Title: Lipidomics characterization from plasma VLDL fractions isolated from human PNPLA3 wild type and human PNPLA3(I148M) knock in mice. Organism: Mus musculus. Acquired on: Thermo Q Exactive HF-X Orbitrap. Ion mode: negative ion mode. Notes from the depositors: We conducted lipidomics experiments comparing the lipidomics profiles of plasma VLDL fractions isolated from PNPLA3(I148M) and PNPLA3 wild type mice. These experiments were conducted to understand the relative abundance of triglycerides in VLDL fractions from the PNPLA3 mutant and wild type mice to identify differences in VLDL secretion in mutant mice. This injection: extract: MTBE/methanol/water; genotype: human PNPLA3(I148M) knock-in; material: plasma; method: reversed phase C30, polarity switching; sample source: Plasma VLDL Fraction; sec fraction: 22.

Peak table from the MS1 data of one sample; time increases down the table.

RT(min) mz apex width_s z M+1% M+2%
11.79 249.2141 1.3e5 40 - - -
11.81 378.9188 2.1e5 105 - - -
11.81 467.9479 5.9e4 11 - - -
11.87 224.9702 1.4e5 16 - - -
11.87 262.9896 8.4e4 11 - - -
11.88 610.8430 7.6e4 27 - - -
11.88 369.1033 7.4e4 13 - - -
11.89 325.1845 1.2e5 10 - - -
11.89 735.5828 1.2e5 6 - - -
11.89 311.1692 9.7e4 41 - - -
11.89 353.9550 8.4e4 23 - - -
11.89 294.9539 7.9e4 26 - - -
11.89 253.1449 6.8e4 16 - - -
11.91 249.0100 1.3e5 15 - - -
11.91 249.9636 9.7e4 11 - - -
11.91 770.9629 6.2e4 6 - - -
11.92 248.9495 2.2e5 32 - - -
11.92 800.5465 1.2e5 10 - - -
11.92 355.0875 7.2e4 11 - - -
11.92 376.0683 7.1e4 13 - - -
11.94 514.8942 1.1e5 17 - - -
11.95 838.9489 1.0e5 70 - - -
11.95 756.9454 7.3e4 13 - - -
11.95 540.8572 7.2e4 10 - - -
11.95 590.8985 6.2e4 8 - - -
11.97 212.9106 1.6e5 21 - - -
11.97 311.0479 7.1e4 10 - - -
11.97 315.0824 6.5e4 6 - - -
11.98 472.9359 6.2e4 15 - - -
11.98 840.9469 5.5e4 4 - - -
12.00 721.5870 1.3e5 28 1 47 -
12.00 452.9235 1.2e5 34 - - -
12.00 801.5512 7.7e4 6 - - -
12.03 747.6124 1.7e5 26 - - -
12.03 200.9190 5.9e4 23 - - -
12.04 224.9660 1.3e5 9 - - -
12.04 212.9649 8.2e4 11 - - -
12.04 582.8823 6.4e4 8 - - -
12.06 642.8079 7.1e4 19 - - -
12.07 290.1197 6.8e4 5 - - -
12.07 814.6028 5.9e4 10 - - -
12.07 284.9429 5.8e4 8 - - -
12.09 250.1604 9.5e4 66 - - -
12.09 756.9459 7.7e4 5 - - -
12.09 237.0757 6.7e4 22 - - -
12.09 540.9243 6.0e4 13 - - -
12.10 815.5565 8.3e4 5 - - -
12.10 397.3692 6.8e4 24 - - -
12.10 231.0488 5.3e4 10 - - -
12.13 652.8288 1.1e5 29 - - -
12.13 640.8104 8.6e4 32 - - -
12.13 634.8810 7.4e4 19 - - -
12.13 386.1302 5.3e4 5 - - -
12.13 231.1102 5.1e4 11 - - -
12.14 249.9639 1.3e5 16 - - -
12.16 918.5505 2.1e5 7 1 60 -
12.16 574.8848 1.7e5 25 - - -
12.16 552.9433 1.0e5 21 - - -
12.16 753.5428 7.2e4 6 - - -
12.16 748.6103 6.9e4 9 - - -
12.17 243.0606 1.1e5 16 - - -
12.17 986.5377 1.1e5 11 - - -
12.17 285.9094 8.1e4 7 - - -
12.17 299.9190 8.0e4 19 - - -
12.17 616.8706 7.5e4 19 - - -
12.17 638.8131 7.0e4 18 - - -
12.17 230.0414 6.9e4 24 - - -
12.20 503.9072 2.0e5 16 - - -
12.20 208.0725 1.2e5 28 - - -
12.20 498.9709 9.5e4 13 - - -
12.20 462.8891 8.6e4 14 - - -
12.22 505.9039 1.8e5 16 - - -
12.22 568.8915 1.6e5 19 - - -
12.22 212.9789 1.6e5 35 - - -
12.22 720.5916 1.6e5 26 - - -
12.22 699.6193 1.1e5 20 - - -
12.22 436.9522 9.4e4 5 - - -
12.22 582.8440 8.5e4 13 - - -
12.22 345.9829 7.7e4 11 - - -
12.22 473.9397 6.6e4 6 - - -
12.22 426.9310 6.3e4 14 - - -
12.22 432.9840 5.7e4 8 - - -
12.23 510.8657 1.2e5 13 - - -
12.23 812.6293 1.2e5 7 - - -
12.23 294.9539 8.6e4 14 - - -
12.23 239.9029 5.8e4 7 - - -
12.25 517.9222 2.1e5 14 - - -
12.25 548.8832 2.1e5 15 1 27 -
12.25 470.9135 2.0e5 15 - - -
12.25 530.9348 1.9e5 13 - - -
12.25 526.8169 1.6e5 15 - - -
12.25 253.1447 1.4e5 14 - - -
12.25 262.9895 1.3e5 34 - - -
12.25 346.9973 1.0e5 27 - - -
12.25 555.4988 9.6e4 14 - - -
12.25 280.0899 9.0e4 15 - - -
12.25 411.3854 8.6e4 23 - - -
12.25 502.8815 7.9e4 15 - - -
12.25 468.9169 7.2e4 14 - - -
12.25 204.9701 5.7e4 7 - - -
12.26 534.8672 1.9e5 15 - - -
12.26 570.8257 1.4e5 15 - - -
12.26 507.9007 1.1e5 15 - - -
12.26 434.9809 1.1e5 16 - - -
12.26 454.9009 1.0e5 17 - - -
12.26 384.0838 9.8e4 20 - - -
12.26 218.0780 9.0e4 5 - - -
12.26 772.9583 8.4e4 16 - - -
12.26 644.9617 6.2e4 11 - - -
12.28 427.9717 1.4e5 16 - - -
12.28 524.8200 1.2e5 15 - - -
12.28 602.8526 1.1e5 19 - - -
12.28 530.8109 7.6e4 11 - - -
12.29 540.8334 2.1e5 12 - - -
12.29 299.0979 1.8e5 16 - - -
12.29 564.8959 1.7e5 15 - - -
12.29 499.4360 1.3e5 7 - - -
12.29 528.8139 1.3e5 14 - - -
12.29 527.4674 1.2e5 16 - - -
12.29 300.0816 1.2e5 9 - - -
12.29 469.9458 1.2e5 14 - - -
12.29 428.1020 1.2e5 10 - - -
12.29 551.8835 1.1e5 14 - - -
12.29 457.1671 9.7e4 21 - - -
12.29 287.0985 9.6e4 51 - - -
12.29 528.9375 9.3e4 11 - - -
12.29 209.1542 8.1e4 33 - - -
12.29 271.0162 7.9e4 11 - - -
12.29 794.9526 7.8e4 11 - - -
12.29 373.0503 6.7e4 4 - - -
12.30 813.5993 2.2e5 28 - - -
12.30 357.0647 2.0e5 12 - - -
12.30 458.9558 1.8e5 9 - - -
12.30 574.8195 1.8e5 14 - - -
12.30 443.1514 1.5e5 19 - - -
12.30 496.8506 1.2e5 17 - - -
12.30 344.0909 1.1e5 11 - - -
12.30 385.1346 1.0e5 12 - - -
12.30 315.0819 1.0e5 16 - - -
12.30 436.9782 9.4e4 13 - - -
12.30 592.8302 8.6e4 13 - - -
12.30 221.1544 8.3e4 9 - - -
12.30 723.6217 7.8e4 10 - - -
12.30 331.1131 7.8e4 5 - - -
12.30 501.9102 6.1e4 10 - - -
12.30 399.1504 5.6e4 7 - - -
12.32 413.0908 1.8e5 13 - - -
12.32 342.0533 1.5e5 10 - - -
12.32 358.0856 1.1e5 16 - - -
12.32 918.6144 1.1e5 9 - - -
12.32 467.9483 8.4e4 19 - - -
12.32 438.9496 6.9e4 5 - - -
12.33 532.9318 1.7e5 16 - - -
12.33 542.8304 1.3e5 16 - - -
12.33 474.9076 1.1e5 15 - - -
12.33 793.6308 1.1e5 18 - - -
12.33 488.8627 1.0e5 7 - - -
12.33 544.8278 1.0e5 12 - - -
12.33 400.1087 6.8e4 12 - - -
12.33 357.1529 5.9e4 11 - - -
12.35 566.8926 1.9e5 15 - - -
12.35 504.8755 1.9e5 14 - - -
12.35 238.0080 1.8e5 12 - - -
12.35 539.8651 1.3e5 13 - - -
12.35 524.9078 1.1e5 12 - - -
12.35 598.8577 1.1e5 16 - - -
12.35 414.1250 1.1e5 13 - - -
12.35 317.0966 1.1e5 8 - - -
12.35 448.9965 1.0e5 10 - - -
12.35 428.9638 1.0e5 8 - - -
12.35 620.8001 9.7e4 12 - - -
12.35 690.9559 8.6e4 27 - - -
12.35 236.1056 7.3e4 17 - - -
12.35 618.8032 6.5e4 4 - - -
12.36 590.8328 1.9e5 15 - - -
12.36 519.9196 1.5e5 15 - - -
12.36 422.9369 1.5e5 13 - - -
12.36 538.8372 1.2e5 15 - - -
12.36 735.5831 8.4e4 68 - - -
12.36 481.4636 8.3e4 6 - - -
12.38 876.5248 1.3e5 9 1 50 -
12.38 544.8522 1.2e5 14 - - -
12.38 576.8163 1.1e5 17 - - -
12.38 455.4115 1.1e5 38 - - -
12.38 488.9491 8.9e4 15 - - -
12.38 515.9252 6.1e4 10 - - -
12.39 572.8224 2.2e5 16 - - -
12.39 508.8693 1.8e5 15 - - -
12.39 701.5854 1.4e5 7 - - -
12.39 474.9333 1.3e5 13 - - -
12.39 424.9341 1.1e5 14 - - -
12.39 814.6022 1.1e5 43 - - -
12.41 534.9304 1.7e5 24 - - -
12.41 248.9373 1.6e5 17 - - -
12.41 248.8283 1.1e5 42 - - -
12.41 301.5243 6.4e4 19 - - -
12.44 280.0900 9.0e4 37 - - -
12.44 638.8132 7.7e4 17 - - -
12.45 776.5466 1.4e5 12 - - -
12.45 248.7292 1.3e5 13 - - -
12.45 249.2143 1.1e5 6 - - -
12.45 384.9484 6.8e4 5 - - -
12.45 621.8683 5.8e4 11 - - -
12.47 311.0479 5.8e4 6 - - -
12.47 634.8811 5.3e4 10 - - -
12.48 304.9145 6.3e4 28 - - -
12.50 331.9731 1.2e5 11 - - -
12.50 576.8828 1.2e5 7 - - -
12.50 838.9489 9.7e4 17 - - -
12.50 514.8938 9.1e4 19 - - -
12.50 362.8763 8.7e4 11 - - -
12.51 756.9463 7.4e4 15 - - -
12.53 652.8291 1.1e5 71 - - -
12.54 618.8683 2.1e5 37 - - -
12.54 590.8984 8.5e4 29 - - -
12.54 206.6406 7.3e4 9 - - -
12.54 587.9075 5.9e4 15 - - -
12.57 315.0819 8.6e4 27 - - -
12.57 744.5653 7.1e4 4 - - -
12.58 608.8466 1.9e5 73 - - -
12.58 962.5370 9.3e4 9 - - -
12.58 458.8952 8.0e4 8 - - -
12.58 573.8916 7.6e4 14 - - -
12.60 249.0142 8.6e4 8 - - -
12.60 216.1177 6.0e4 12 - - -
12.62 400.1092 7.7e4 12 - - -
12.62 514.9220 7.3e4 13 - - -
12.62 844.9501 5.3e4 6 - - -
12.62 203.0601 5.0e4 8 - - -
12.63 224.9668 1.5e5 19 - - -
12.63 249.9638 1.5e5 13 - - -
12.63 248.9282 7.2e4 7 - - -
12.63 548.9484 5.6e4 7 - - -
12.64 589.9039 5.1e4 8 - - -
12.66 640.8105 1.0e5 36 - - -
12.66 920.9529 5.6e4 6 - - -
12.67 650.5573 7.5e4 10 - - -
12.69 399.1505 8.7e4 5 - - -
12.71 353.9551 6.1e4 11 - - -
12.73 616.8705 8.0e4 38 - - -
12.73 634.8830 6.4e4 5 - - -
12.75 649.5539 1.1e5 31 - - -
12.75 457.1670 9.0e4 21 - - -
12.75 428.1018 6.9e4 17 - - -
12.75 472.9125 6.7e4 14 - - -
12.75 632.8836 6.5e4 23 - - -
12.75 231.1103 5.2e4 9 - - -
12.76 562.8744 2.1e5 3 - - -
12.76 372.1140 1.9e5 56 - - -
12.76 938.5374 1.7e5 11 1 67 -
12.76 299.9193 1.5e5 5 - - -
12.76 470.9133 5.8e4 7 - - -
12.76 314.1094 5.3e4 7 - - -
12.78 414.1251 1.2e5 32 - - -
12.78 278.1111 1.1e5 39 - - -
12.78 642.8077 9.3e4 81 - - -
12.78 249.2141 9.0e4 20 - - -
12.78 200.6459 8.6e4 11 - - -
12.78 600.9200 7.4e4 10 - - -
12.78 508.8938 7.4e4 14 - - -
12.78 385.1348 7.1e4 9 - - -
12.78 554.9395 6.9e4 10 - - -
12.79 359.1083 2.2e5 82 - - -
12.79 200.6403 1.2e5 10 - - -
12.79 885.5744 1.0e5 7 1 62 -
12.79 792.5334 9.4e4 5 - - -
12.79 844.9480 7.7e4 19 - - -
12.79 486.9523 7.1e4 17 - - -
12.79 200.8963 6.8e4 8 - - -
12.79 200.8915 6.3e4 12 - - -
12.81 742.5418 9.6e4 7 - - -
12.81 793.6305 8.8e4 14 - - -
12.81 638.8135 7.7e4 4 - - -
12.81 840.9472 7.0e4 19 - - -
12.82 1006.5248 9.0e4 9 - - -
12.82 427.9718 8.9e4 11 - - -
12.82 636.8776 6.7e4 7 - - -
12.84 427.1567 1.0e5 30 - - -
12.84 342.0533 6.0e4 5 - - -
12.85 610.8432 1.2e5 71 - - -
12.85 231.0485 7.9e4 16 - - -
12.85 411.3853 7.0e4 16 - - -
12.85 542.8550 7.0e4 14 - - -
12.85 634.8810 6.7e4 8 - - -
12.87 738.5095 2.0e5 7 1 32 -
12.87 300.0817 1.0e5 35 - - -
12.87 480.9606 6.2e4 11 - - -
12.87 896.5639 5.2e4 4 - - -
12.88 249.9638 1.6e5 15 - - -
12.88 355.0874 1.2e5 14 - - -
12.88 301.5238 5.7e4 5 - - -
12.88 341.1083 5.0e4 9 - - -
12.90 372.1270 1.1e5 27 - - -
12.90 313.0470 6.5e4 12 - - -
12.91 314.9092 1.2e5 5 - - -
12.91 362.8761 8.8e4 23 - - -
12.91 612.5950 7.1e4 4 - - -
12.91 556.8725 5.8e4 6 - - -
12.91 494.8528 5.6e4 8 - - -
12.93 207.9310 1.8e5 6 - - -
12.93 303.9141 1.7e5 5 - - -
12.93 236.9299 1.2e5 80 - - -
12.93 458.8950 1.0e5 13 - - -
12.93 719.5882 8.4e4 18 - - -
12.94 481.4633 6.6e4 11 - - -
12.94 236.1058 5.7e4 8 - - -
12.96 838.9489 8.9e4 24 - - -
12.96 621.8680 7.1e4 8 - - -
12.97 376.0682 5.6e4 15 - - -
12.99 403.0934 5.9e4 7 - - -
13.00 764.5250 1.6e5 8 1 45 -
13.00 756.9462 8.8e4 55 - - -
13.00 362.9416 8.4e4 9 - - -
13.02 378.9190 2.0e5 16 - - -
13.02 294.9540 9.6e4 34 - - -
13.02 514.8939 8.0e4 15 - - -
13.03 249.0144 1.0e5 10 - - -
13.03 452.9234 9.9e4 39 - - -
13.03 782.6396 6.5e4 9 - - -
13.04 219.0983 5.1e4 6 - - -
13.06 325.1845 8.8e4 39 - - -
13.07 701.5858 1.1e5 33 - - -
13.07 278.1112 7.4e4 13 - - -
13.07 231.0488 5.7e4 10 - - -
13.09 249.9640 1.5e5 16 - - -
13.11 245.9890 9.3e4 101 - - -
13.11 315.1034 7.9e4 12 - - -
13.11 249.2143 7.7e4 12 - - -
13.11 231.1103 7.1e4 16 - - -
13.11 202.9179 6.2e4 13 - - -
13.11 397.3691 6.1e4 19 - - -
13.12 658.8205 9.8e4 43 - - -
13.13 714.5095 1.5e5 7 - - -
13.13 230.0415 8.2e4 198 - - -
13.13 794.9522 7.0e4 7 - - -
13.13 505.9041 7.0e4 8 - - -
13.15 224.9656 1.3e5 29 - - -
13.15 456.8981 1.0e5 15 - - -
13.15 586.8381 1.0e5 17 - - -
13.15 470.9133 9.7e4 8 - - -
13.15 290.1195 9.6e4 55 - - -
13.15 540.9241 9.5e4 65 - - -
13.15 480.9609 9.3e4 18 - - -
13.15 230.0974 8.6e4 15 - - -
13.15 460.8922 8.3e4 11 - - -
13.15 574.8194 7.3e4 14 - - -
13.15 385.1346 6.6e4 6 - - -
13.15 301.0769 5.8e4 10 - - -
13.15 532.9310 5.8e4 8 - - -
13.15 381.1512 5.2e4 15 - - -
13.16 540.8585 1.8e5 14 - - -
13.16 455.1518 1.4e5 24 - - -
13.16 534.9316 1.3e5 19 - - -
13.16 514.9219 1.3e5 13 - - -
13.16 253.1447 1.2e5 16 - - -
13.16 458.8950 1.2e5 11 - - -
13.16 582.9094 1.0e5 78 - - -
13.16 218.0781 8.7e4 12 - - -
13.16 494.8529 7.5e4 11 - - -
13.16 490.8587 7.0e4 8 - - -
13.16 301.5248 6.7e4 16 - - -
13.18 470.9393 2.3e5 15 1 29 49
13.18 484.9551 2.0e5 11 - - -
13.18 369.1033 1.6e5 15 - - -
13.18 500.9068 1.3e5 14 - - -
13.18 864.5867 1.3e5 7 - - -
13.18 499.4363 1.3e5 12 - - -
13.18 588.8356 1.2e5 10 - - -
13.18 457.1674 1.1e5 25 - - -
13.18 455.4115 1.1e5 14 - - -
13.18 795.5937 1.0e5 11 - - -
13.18 236.1056 9.8e4 7 - - -
13.18 584.8412 8.9e4 11 - - -
13.18 844.9482 8.6e4 17 - - -
13.18 554.9391 7.9e4 13 - - -
13.18 301.1154 7.7e4 13 - - -
13.18 1137.5405 5.9e4 7 - - -
13.19 244.1137 2.1e5 17 - - -
13.19 538.9269 1.9e5 23 - - -
13.19 536.8646 1.8e5 12 - - -
13.19 550.8803 1.8e5 16 - - -
13.19 770.9619 1.7e5 8 - - -
13.19 927.5639 1.7e5 10 - - -
13.19 654.8260 1.6e5 47 - - -
13.19 688.9585 1.5e5 14 - - -
13.19 793.6306 1.4e5 16 - - -
13.19 492.8562 1.4e5 9 - - -
13.19 355.0874 1.3e5 25 - - -
13.19 386.1300 1.3e5 19 - - -
13.19 690.9563 1.2e5 17 - - -
13.19 624.8591 1.2e5 16 - - -
13.19 508.8941 1.1e5 14 - - -
13.19 566.8930 1.1e5 9 - - -
13.19 287.0696 1.0e5 37 - - -
13.19 772.9590 9.7e4 21 - - -
13.19 249.1167 8.8e4 26 - - -
13.19 542.8549 8.5e4 15 - - -
13.19 504.8784 8.3e4 8 - - -
13.19 506.8735 7.7e4 18 - - -
13.19 572.8225 7.7e4 7 - - -
